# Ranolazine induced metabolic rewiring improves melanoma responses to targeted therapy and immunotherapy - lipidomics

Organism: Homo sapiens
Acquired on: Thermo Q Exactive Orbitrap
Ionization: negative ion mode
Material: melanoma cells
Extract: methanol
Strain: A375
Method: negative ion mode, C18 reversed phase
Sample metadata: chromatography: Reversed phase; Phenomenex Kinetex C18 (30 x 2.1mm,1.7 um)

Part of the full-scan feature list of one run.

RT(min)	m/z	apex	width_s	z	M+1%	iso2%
3.85	311.1147	4.4e4	26	-	-	-
3.85	519.2819	4.1e4	2	-	-	-
3.86	968.7572	1.8e5	4	-	-	-
3.86	965.7836	1.7e5	4	1	63	-
3.86	1041.8146	1.2e5	3	1	60	-
3.86	315.1817	1.1e5	116	-	-	-
3.86	459.2611	7.3e4	68	-	-	-
3.86	443.2294	6.9e4	73	-	-	-
3.86	303.1455	6.6e4	62	-	-	-
3.86	385.2241	6.3e4	60	-	-	-
3.86	441.2504	5.0e4	29	-	-	-
3.86	169.0500	4.9e4	60	-	-	-
3.86	977.7836	4.3e4	2	-	-	-
3.86	371.2449	4.3e4	21	-	-	-
3.86	353.1615	4.0e4	52	-	-	-
3.86	329.1761	3.8e4	3	-	-	-
3.87	991.7990	1.6e5	4	1	60	-
3.87	994.7717	1.3e5	4	1	60	-
3.87	447.2247	7.4e4	69	-	-	-
3.87	453.3959	6.1e4	39	-	-	-
3.87	891.7258	5.8e4	2	-	-	-
3.87	918.7429	5.4e4	4	-	-	-
3.87	361.1514	5.3e4	63	-	-	-
3.87	794.5454	3.9e4	8	-	-	-
3.87	275.1507	1.1e5	96	-	-	-
3.87	429.2136	9.7e4	107	-	-	-
3.87	1020.7859	7.6e4	5	1	78	-
3.87	433.2090	6.7e4	70	-	-	-
3.87	457.2452	5.9e4	68	-	-	-
3.87	437.2406	5.7e4	59	-	-	-
3.87	427.1982	4.9e4	60	-	-	-
3.87	491.2513	4.3e4	59	-	-	-
3.87	439.3805	3.9e4	9	-	-	-
3.88	1043.8301	7.2e4	3	1	64	-
3.88	455.2292	4.7e4	52	-	-	-
3.88	261.0986	4.1e4	10	-	-	-
3.88	451.2566	3.8e4	4	-	-	-
3.88	545.2972	3.6e4	3	-	-	-
3.89	969.7635	1.4e5	6	-	-	-
3.89	227.1289	9.7e4	108	-	-	-
3.89	283.1558	8.7e4	70	-	-	-
3.89	745.7824	8.5e4	7	1	63	-
3.89	1017.8146	8.1e4	3	1	66	-
3.89	327.1819	7.4e4	67	-	-	-
3.89	359.2084	7.2e4	69	-	-	-
3.89	467.2873	6.7e4	63	-	-	-
3.89	139.0755	6.2e4	66	-	-	-
3.89	1046.8027	6.0e4	2	-	-	-
3.89	355.2862	5.7e4	67	-	-	-
3.89	461.2770	4.4e4	55	-	-	-
3.89	447.2611	4.4e4	50	-	-	-
3.89	467.3750	4.3e4	55	-	-	-
3.89	421.1876	4.3e4	10	-	-	-
3.89	421.2099	3.8e4	7	-	-	-
3.89	287.1143	1.5e5	68	-	-	-
3.89	970.7724	1.5e5	4	1	62	-
3.89	345.1562	1.5e5	71	-	-	-
3.89	943.7481	1.4e5	6	1	73	-
3.89	993.8143	1.2e5	4	1	56	-
3.89	333.1563	1.2e5	61	-	-	-
3.89	299.1143	8.0e4	70	-	-	-
3.89	759.7981	7.6e4	6	1	58	-
3.89	373.2240	6.5e4	63	-	-	-
3.89	290.9696	6.0e4	21	-	-	-
3.89	489.2348	5.9e4	33	-	-	-
3.89	413.1826	5.5e4	33	-	-	-
3.89	893.7405	5.5e4	3	-	-	-
3.89	231.1239	5.2e4	62	-	-	-
3.89	325.2391	5.2e4	62	-	-	-
3.89	397.2242	5.1e4	63	-	-	-
3.89	493.2671	4.8e4	29	-	-	-
3.89	151.0756	4.3e4	60	-	-	-
3.89	367.2860	4.3e4	49	-	-	-
3.90	967.7991	9.4e4	4	-	-	-
3.90	383.1723	4.9e4	52	-	-	-
3.90	969.9977	4.6e4	6	1	87	-
3.90	143.0341	4.5e4	57	-	-	-
3.90	145.0498	4.2e4	4	-	-	-
3.91	996.7872	1.1e5	4	1	64	-
3.91	239.0921	6.0e4	66	-	-	-
3.91	919.7563	6.7e4	4	1	79	-
3.91	1022.8039	5.6e4	3	-	-	-
3.91	224.1293	5.1e4	35	-	-	-
3.91	229.0719	4.5e4	58	-	-	-
3.91	244.1558	4.1e4	21	-	-	-
3.92	343.1407	9.7e4	65	-	-	-
3.92	287.1507	9.3e4	62	-	-	-
3.92	407.2664	8.6e4	40	-	-	-
3.92	187.0608	8.4e4	64	-	-	-
3.92	157.0975	8.3e4	43	-	-	-
3.92	152.0709	8.2e4	42	-	-	-
3.92	228.1242	6.5e4	31	-	-	-
3.92	269.1765	6.3e4	63	-	-	-
3.92	471.2607	6.3e4	68	-	-	-
3.92	167.0820	6.2e4	41	-	-	-
3.92	329.1250	6.2e4	64	-	-	-
3.92	357.2291	5.9e4	61	-	-	-
3.92	325.1667	5.7e4	63	-	-	-
3.92	191.8580	5.6e4	15	-	-	-
3.92	139.0868	5.4e4	39	-	-	-
3.92	245.1397	5.3e4	66	-	-	-
3.92	150.0553	5.3e4	44	-	-	-
3.92	215.1652	5.0e4	63	-	-	-
3.92	457.2089	4.9e4	56	-	-	-
3.92	403.2347	4.9e4	61	-	-	-
3.92	143.0454	4.8e4	36	-	-	-
3.92	383.2449	4.5e4	64	-	-	-
3.92	325.1301	4.5e4	59	-	-	-
3.92	537.4902	4.2e4	4	-	-	-
3.92	242.1401	4.0e4	20	-	-	-
3.93	243.1240	1.6e5	96	-	-	-
3.93	201.0766	1.4e5	63	-	-	-
3.93	359.1720	1.3e5	74	-	-	-
3.93	139.0061	1.2e5	61	-	-	-
3.93	157.0499	1.2e5	67	-	-	-
3.93	217.1081	1.1e5	68	-	-	-
3.93	185.0814	1.1e5	98	-	-	-
3.93	403.1981	1.1e5	105	-	-	-
3.93	347.1719	1.1e5	60	-	-	-
3.93	301.1299	1.1e5	65	-	-	-
3.93	477.2504	1.0e5	62	-	-	-
3.93	225.1133	9.8e4	83	-	-	-
3.93	169.0863	9.7e4	109	-	-	-
3.93	401.1825	9.5e4	101	-	-	-
3.93	165.8368	9.2e4	14	-	-	-
3.93	341.2339	8.6e4	69	-	-	-
3.93	391.1986	8.6e4	60	-	-	-
3.93	187.0972	8.5e4	69	-	-	-
3.93	283.1922	8.3e4	72	-	-	-
3.93	317.1249	8.2e4	62	-	-	-
3.93	387.1672	8.2e4	67	-	-	-
3.93	163.8397	8.2e4	15	-	-	-
3.93	189.8611	7.8e4	13	-	-	-
3.93	215.1288	7.6e4	61	-	-	-
3.93	213.1131	7.3e4	70	-	-	-
3.93	399.2033	7.2e4	72	-	-	-
3.93	317.1975	7.1e4	68	-	-	-
3.93	285.0986	7.0e4	64	-	-	-
3.93	269.1401	6.9e4	65	-	-	-
3.93	405.2140	6.9e4	60	-	-	-
3.93	291.1455	6.5e4	61	-	-	-
3.93	263.9505	6.4e4	15	-	-	-
3.93	173.0814	6.2e4	29	-	-	-
3.93	429.2502	6.1e4	37	-	-	-
3.93	449.2408	6.1e4	62	-	-	-
3.93	305.1614	5.8e4	65	-	-	-
3.93	360.2399	5.6e4	26	-	-	-
3.93	517.2665	5.6e4	61	-	-	-
3.93	503.2508	5.5e4	65	-	-	-
3.93	515.2870	5.2e4	22	-	-	-
3.93	379.1984	5.1e4	61	-	-	-
3.93	137.0599	5.0e4	60	-	-	-
3.93	272.1511	4.9e4	34	-	-	-
3.93	339.1829	4.9e4	61	-	-	-
3.93	349.1878	4.8e4	23	-	-	-
3.93	531.2816	4.8e4	58	-	-	-
3.93	233.1032	4.8e4	59	-	-	-
3.93	353.1994	4.8e4	60	-	-	-
3.93	345.2290	4.8e4	60	-	-	-
3.93	281.1398	4.7e4	59	-	-	-
3.93	443.1933	4.6e4	57	-	-	-
3.93	210.1135	4.6e4	35	-	-	-
3.93	189.0401	4.6e4	22	-	-	-
3.93	297.1714	4.5e4	53	-	-	-
3.93	383.3176	4.5e4	54	-	-	-
3.93	369.2654	4.4e4	60	-	-	-
3.93	289.1664	4.3e4	61	-	-	-
3.93	261.1459	4.3e4	14	-	-	-
3.93	327.1096	4.3e4	15	-	-	-
3.93	199.0610	4.3e4	58	-	-	-
3.93	397.1876	4.3e4	57	-	-	-
3.93	168.0660	4.2e4	36	-	-	-
3.93	231.1352	4.0e4	23	-	-	-
3.93	397.2604	3.7e4	5	-	-	-
3.93	463.2568	3.7e4	19	-	-	-
3.93	144.0658	3.7e4	22	-	-	-
3.93	297.2076	3.7e4	48	-	-	-
3.93	633.6207	3.6e4	3	-	-	-
3.94	299.2596	8.5e4	71	-	-	-
3.94	972.7854	6.4e4	5	-	-	-
3.94	998.8038	6.0e4	4	1	82	-
3.94	425.3284	5.7e4	31	-	-	-
3.94	417.1774	5.3e4	62	-	-	-
3.94	301.2026	4.6e4	57	-	-	-
3.94	393.2144	3.5e4	9	-	-	-
3.94	257.1399	1.8e5	64	-	-	-
3.94	257.1035	1.6e5	71	-	-	-
3.94	387.2033	1.5e5	73	-	-	-
3.94	273.0986	1.1e5	68	-	-	-
3.94	213.0768	9.7e4	65	-	-	-
3.94	401.2187	9.7e4	107	-	-	-
3.94	371.2082	8.9e4	111	-	-	-
3.94	461.2405	7.6e4	72	-	-	-
3.94	445.2091	7.1e4	70	-	-	-
3.94	431.1935	6.9e4	68	-	-	-
3.94	218.8765	6.6e4	19	-	-	-
3.94	389.2192	6.4e4	67	-	-	-
3.94	299.2235	6.3e4	33	-	-	-
3.94	333.1926	6.2e4	62	-	-	-
3.94	341.2704	6.0e4	29	-	-	-
